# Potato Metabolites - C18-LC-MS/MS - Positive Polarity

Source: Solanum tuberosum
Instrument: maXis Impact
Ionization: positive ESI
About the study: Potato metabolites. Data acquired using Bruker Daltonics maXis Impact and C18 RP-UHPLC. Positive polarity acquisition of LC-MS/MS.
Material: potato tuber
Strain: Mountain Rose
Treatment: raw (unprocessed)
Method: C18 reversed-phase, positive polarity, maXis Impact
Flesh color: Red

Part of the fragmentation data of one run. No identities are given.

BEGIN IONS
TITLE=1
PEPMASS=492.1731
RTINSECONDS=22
102.0560 11
104.0526 37
130.0487 9
130.0844 5
133.0313 60
134.0356 4
147.0758 11
150.0579 100
151.0595 5
152.0556 7
END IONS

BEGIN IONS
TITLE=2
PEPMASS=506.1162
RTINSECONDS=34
119.0492 20
123.0435 22
136.0751 78
147.0431 32
164.9949 8
165.0545 100
166.0571 12
182.0804 94
183.0832 10
227.0670 11
END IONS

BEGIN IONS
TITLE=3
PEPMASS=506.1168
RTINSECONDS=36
136.0753 100
147.0452 14
149.0037 13
152.0571 15
165.0547 90
167.0155 22
182.0804 59
183.0861 21
210.0540 13
236.0385 12
END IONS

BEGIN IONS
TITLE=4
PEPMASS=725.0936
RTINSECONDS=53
87.0419 12
87.1013 13
104.0706 52
152.0558 20
346.0530 9
364.1173 11
540.0208 12
621.9728 10
622.0287 100
623.0244 26
END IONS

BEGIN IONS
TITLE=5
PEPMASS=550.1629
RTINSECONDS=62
176.0163 59
178.0159 18
192.0110 17
222.0210 53
238.0157 43
339.0768 39
367.0724 36
385.0833 100
386.0869 27
387.0874 19
END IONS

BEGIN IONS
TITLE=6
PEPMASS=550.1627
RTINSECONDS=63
176.0155 38
192.0117 14
220.0055 23
222.0210 28
238.0174 20
339.0782 37
367.0745 28
368.0767 15
385.0835 100
386.0893 24
END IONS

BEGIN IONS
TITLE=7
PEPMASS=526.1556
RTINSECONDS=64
116.0722 3
120.0800 27
131.0507 5
149.0600 5
152.0568 100
164.9974 4
166.0857 25
167.0892 7
188.0654 3
364.0620 9
END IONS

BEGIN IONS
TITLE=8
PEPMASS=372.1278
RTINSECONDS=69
103.0525 5
110.0348 20
120.0804 100
121.0818 9
128.0453 7
131.0472 7
149.0587 7
166.0877 38
167.0879 6
243.0696 6
END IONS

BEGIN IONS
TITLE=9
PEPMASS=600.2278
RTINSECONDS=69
102.0466 11
120.0818 40
121.0274 9
130.0532 11
143.1232 10
166.0865 100
167.0899 14
328.1183 9
330.0769 10
405.9859 11
END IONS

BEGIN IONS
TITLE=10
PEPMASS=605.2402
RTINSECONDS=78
185.0840 14
189.0913 13
202.9663 12
217.0813 17
241.0820 11
245.1130 100
246.1182 16
274.0992 16
333.1467 12
432.2832 11
END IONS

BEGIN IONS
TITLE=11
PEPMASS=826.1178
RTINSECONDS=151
146.0590 3
188.0707 38
189.0736 5
205.0973 17
206.0992 2
622.0288 100
623.0303 16
624.0306 2
END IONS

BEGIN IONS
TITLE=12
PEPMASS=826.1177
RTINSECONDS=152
146.0601 2
188.0706 36
189.0745 5
205.0970 16
622.0289 100
623.0299 15
624.0310 2
END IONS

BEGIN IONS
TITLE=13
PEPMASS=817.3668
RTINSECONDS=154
146.0606 2
188.0709 43
189.0741 7
205.0974 100
206.1004 14
409.1873 4
END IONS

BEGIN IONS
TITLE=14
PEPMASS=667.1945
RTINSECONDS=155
188.0123 22
188.0712 36
259.0163 28
277.0256 62
278.0297 21
417.1078 23
446.0807 47
463.1049 100
464.1085 50
465.1082 34
END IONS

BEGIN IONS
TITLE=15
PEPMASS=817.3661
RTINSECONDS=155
146.0598 3
159.0889 2
188.0704 63
189.0723 8
205.0972 100
206.1001 19
409.1849 5
END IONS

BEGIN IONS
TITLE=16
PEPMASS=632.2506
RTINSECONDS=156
146.0604 15
188.0703 100
205.0971 30
206.1046 13
243.0436 24
261.0534 21
279.0659 18
402.1122 16
447.1355 44
448.1383 18
END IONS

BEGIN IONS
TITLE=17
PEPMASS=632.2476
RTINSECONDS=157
146.0620 19
188.0712 100
189.0762 18
204.0470 15
205.0973 51
261.0578 27
430.1066 23
447.1319 76
448.1350 26
449.1316 18
END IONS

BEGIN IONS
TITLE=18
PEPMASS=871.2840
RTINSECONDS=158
205.0946 14
277.0218 8
332.0355 8
365.0328 10
461.1115 9
463.1044 100
464.1075 32
465.1089 17
466.1094 8
514.0684 9
END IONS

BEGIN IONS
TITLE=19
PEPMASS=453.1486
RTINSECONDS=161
118.0645 4
144.0815 4
144.1240 4
146.0596 18
147.0623 6
170.0634 4
188.0707 100
189.0741 12
205.0965 20
206.1037 5
END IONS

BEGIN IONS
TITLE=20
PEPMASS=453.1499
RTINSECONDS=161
118.0643 5
132.0786 8
144.0820 9
146.0589 28
159.0906 7
188.0701 100
189.0754 15
190.0805 5
205.0970 30
206.0974 7
END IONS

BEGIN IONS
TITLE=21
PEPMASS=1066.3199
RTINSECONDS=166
121.0271 88
179.0473 16
188.0724 21
205.0984 33
283.0793 36
289.0665 26
290.0782 19
308.0909 100
444.1066 14
454.1406 17
END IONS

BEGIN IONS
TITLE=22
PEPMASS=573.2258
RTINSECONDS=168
144.0791 9
146.0622 17
159.0895 9
188.0704 100
189.0741 9
201.0052 8
205.0971 16
206.1009 9
349.0841 8
383.1441 7
END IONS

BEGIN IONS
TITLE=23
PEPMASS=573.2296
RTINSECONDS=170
141.0943 10
146.0600 19
147.0655 7
188.0700 100
189.0770 18
204.0188 8
205.0946 46
243.0502 8
277.0273 10
399.0492 11
END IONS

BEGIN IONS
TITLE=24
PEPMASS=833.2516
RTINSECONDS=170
118.0677 7
145.0566 7
159.0876 7
188.0715 86
189.0767 18
189.1156 8
205.0965 100
206.0995 13
447.1301 8
527.2714 9
END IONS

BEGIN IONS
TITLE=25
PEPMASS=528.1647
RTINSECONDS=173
118.0621 5
132.0837 4
146.0603 12
159.0955 7
188.0712 100
188.1099 6
189.0717 14
190.0738 7
205.0973 22
310.1574 5
END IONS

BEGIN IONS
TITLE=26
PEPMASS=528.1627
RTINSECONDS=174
132.0791 3
144.0823 5
146.0585 30
159.0932 4
170.0599 4
188.0703 100
189.0751 14
205.0965 21
206.0925 3
227.0744 4
END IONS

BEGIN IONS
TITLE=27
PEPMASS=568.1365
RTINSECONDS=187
136.0399 22
140.0176 27
142.0320 25
177.0324 93
185.0348 26
211.0681 25
231.0439 100
235.0188 22
243.0417 34
245.0600 44
END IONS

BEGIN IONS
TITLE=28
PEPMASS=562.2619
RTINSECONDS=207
130.0555 5
163.0378 18
173.0600 5
180.0883 100
181.0899 11
213.0716 7
251.1395 21
271.0637 5
312.1284 11
471.0278 5
END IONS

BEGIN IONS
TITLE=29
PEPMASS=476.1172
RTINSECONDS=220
129.1003 8
136.0576 9
141.0045 7
153.0569 7
180.0882 100
181.0880 15
201.1246 10
229.1198 8
283.0673 7
476.1205 8
END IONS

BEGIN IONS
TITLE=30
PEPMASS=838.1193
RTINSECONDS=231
144.0809 15
145.0852 3
217.0971 36
218.0993 3
622.0286 100
623.0316 14
END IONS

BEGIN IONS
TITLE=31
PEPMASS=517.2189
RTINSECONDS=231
124.0472 7
127.0997 8
144.0804 100
145.0263 10
145.0819 10
146.0832 7
163.0394 91
188.0686 8
217.0981 63
218.1016 13
END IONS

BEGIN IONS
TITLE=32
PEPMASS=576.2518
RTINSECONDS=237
213.0918 20
259.1189 100
260.1210 25
284.1143 26
285.1210 21
301.1403 33
302.1260 30
534.2321 22
535.2381 19
576.2515 59
END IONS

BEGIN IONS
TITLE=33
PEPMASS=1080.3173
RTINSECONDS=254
153.0447 15
163.0391 100
164.0440 15
207.0718 16
259.0934 14
271.0606 15
294.0985 17
355.0979 57
377.0840 25
426.1155 15
END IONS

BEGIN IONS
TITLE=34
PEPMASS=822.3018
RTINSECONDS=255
125.0597 15
142.0858 46
145.0288 8
160.0969 70
161.0997 9
177.0553 100
178.0574 13
322.1482 23
339.1063 20
822.3038 17
END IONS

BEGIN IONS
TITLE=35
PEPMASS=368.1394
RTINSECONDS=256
84.0797 10
130.1017 10
151.0832 8
162.0615 15
192.0906 13
214.0840 100
269.0673 19
270.0769 42
271.0859 18
286.0502 11
END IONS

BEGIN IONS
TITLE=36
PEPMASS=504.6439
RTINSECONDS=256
122.0271 10
136.0713 3
143.1160 3
147.0450 9
152.0785 3
171.1132 2
271.0602 100
272.0624 21
273.0650 3
433.1123 5
END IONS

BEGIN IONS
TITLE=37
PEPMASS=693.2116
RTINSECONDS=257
207.0659 3
368.0761 6
385.1027 100
386.1059 25
387.1059 4
547.1546 4
693.2115 15
END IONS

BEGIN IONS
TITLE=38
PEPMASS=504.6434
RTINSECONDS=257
105.0012 6
122.0253 10
147.0432 16
163.0396 4
165.0558 3
215.1369 3
271.0603 100
272.0636 16
273.0670 4
433.1117 4
END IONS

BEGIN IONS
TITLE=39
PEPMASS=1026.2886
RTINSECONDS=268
121.0282 71
147.0438 100
258.0428 45
271.0594 23
289.0701 14
293.1012 56
294.1059 12
413.1212 26
420.0952 17
579.1696 15
END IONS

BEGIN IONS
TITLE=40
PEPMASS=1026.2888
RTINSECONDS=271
121.0284 73
147.0437 100
169.0495 13
258.0429 31
283.0807 21
289.0708 22
293.1015 83
413.1220 42
414.1226 18
420.0953 12
END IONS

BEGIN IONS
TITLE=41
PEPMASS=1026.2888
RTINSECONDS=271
121.0281 82
147.0439 100
169.0501 15
258.0420 34
283.0799 23
289.0710 19
293.1019 77
413.1229 35
414.1246 22
420.0941 13
END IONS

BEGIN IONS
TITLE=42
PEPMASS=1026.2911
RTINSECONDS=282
121.0286 59
147.0442 100
148.0468 14
258.0443 24
275.0928 25
283.0806 16
289.0717 16
293.1017 81
294.1062 14
413.1232 28
END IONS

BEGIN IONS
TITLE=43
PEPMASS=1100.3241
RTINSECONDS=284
121.0279 24
147.0441 89
270.0524 31
271.0609 88
272.0645 25
288.0645 19
293.1021 100
294.1068 28
433.1147 38
466.1113 54
END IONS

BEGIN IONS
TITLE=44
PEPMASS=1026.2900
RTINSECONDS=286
121.0287 52
147.0436 100
258.0431 53
275.0905 14
283.0818 16
289.0717 20
293.1022 74
294.1039 13
413.1221 42
420.0958 20
END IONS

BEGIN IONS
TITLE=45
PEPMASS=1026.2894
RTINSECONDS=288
121.0283 40
147.0434 100
148.0465 13
258.0429 46
275.0899 34
289.0685 17
293.1025 74
413.1234 34
414.1239 19
420.0939 20
END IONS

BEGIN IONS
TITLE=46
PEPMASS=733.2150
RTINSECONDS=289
119.0481 11
147.0439 100
148.0473 13
271.0608 36
293.1018 25
541.1120 94
542.1156 30
543.1198 8
703.1640 35
704.1736 13
END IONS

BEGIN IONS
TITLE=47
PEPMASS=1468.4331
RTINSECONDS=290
271.0597 49
541.1121 100
542.1152 46
703.1642 85
704.1691 46
1011.2751 63
1012.2776 33
1173.3298 38
1465.4209 82
1466.4241 93
END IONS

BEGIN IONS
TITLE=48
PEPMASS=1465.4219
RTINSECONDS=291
271.0594 43
541.1100 88
542.1174 44
703.1635 81
704.1671 46
1011.2780 66
1012.2847 38
1157.3062 28
1173.3298 39
1465.4225 100
END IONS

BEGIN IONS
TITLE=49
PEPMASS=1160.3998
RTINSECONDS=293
125.0592 13
142.0859 23
160.0955 55
177.0543 100
178.0581 13
271.0602 14
293.1023 13
322.1494 26
339.1051 15
1160.4009 18
END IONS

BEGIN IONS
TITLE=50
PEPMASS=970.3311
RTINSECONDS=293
147.0442 30
177.0543 43
293.1016 34
294.1061 13
336.1214 23
354.1339 100
355.1387 44
498.1765 14
516.1838 30
970.3331 44
END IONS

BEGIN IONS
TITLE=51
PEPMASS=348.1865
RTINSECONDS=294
112.1102 8
119.0497 4
123.0438 100
124.0487 5
129.1388 8
137.0587 6
165.0542 18
222.1127 75
223.1149 9
293.1860 30
END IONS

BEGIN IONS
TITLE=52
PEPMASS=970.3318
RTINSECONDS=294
147.0436 27
271.0602 15
293.1020 27
294.1031 12
336.1220 22
354.1345 100
355.1357 25
516.1866 24
517.1880 12
970.3326 15
END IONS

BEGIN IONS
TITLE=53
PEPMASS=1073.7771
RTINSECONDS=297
169.1348 23
271.0610 44
376.2446 55
376.7450 47
470.2162 35
484.3239 31
555.3607 50
751.4788 100
752.4809 47
879.5493 30
END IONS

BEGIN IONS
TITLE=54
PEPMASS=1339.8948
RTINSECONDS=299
271.0604 100
272.0640 14
433.1129 34
434.1159 7
725.2055 38
726.2086 19
727.2136 5
887.2596 58
888.2612 28
889.2642 10
END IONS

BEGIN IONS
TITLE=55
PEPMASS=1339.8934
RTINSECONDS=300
271.0604 100
272.0635 17
433.1118 27
434.1153 6
725.2053 34
726.2086 15
727.2106 4
887.2585 44
888.2617 22
889.2637 8
END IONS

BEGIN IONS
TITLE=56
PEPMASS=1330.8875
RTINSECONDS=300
271.0597 100
272.0620 21
433.1129 32
434.1174 7
725.2057 46
726.2063 21
727.2094 5
887.2557 60
888.2636 27
889.2662 12
END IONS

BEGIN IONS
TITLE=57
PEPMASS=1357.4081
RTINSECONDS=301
271.0604 100
272.0627 22
433.1118 28
434.1156 12
725.2050 38
726.2115 14
755.2164 10
887.2584 55
888.2609 29
917.2672 16
END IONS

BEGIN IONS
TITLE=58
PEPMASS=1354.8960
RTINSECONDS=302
271.0601 100
272.0624 18
433.1122 33
434.1161 9
725.2060 29
726.2077 13
755.2142 11
887.2583 42
888.2591 22
917.2669 20
END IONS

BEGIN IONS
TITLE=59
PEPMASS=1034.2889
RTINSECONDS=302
147.0441 31
271.0602 33
293.0995 24
418.0907 66
419.0956 18
580.1425 37
742.1925 14
872.2354 26
873.2369 18
1034.2872 100
END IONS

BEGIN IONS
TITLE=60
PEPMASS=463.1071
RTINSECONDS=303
119.0536 17
147.0460 22
147.0689 16
171.0012 24
177.0510 31
178.0545 18
185.0080 15
271.0597 100
272.0630 59
273.0708 19
END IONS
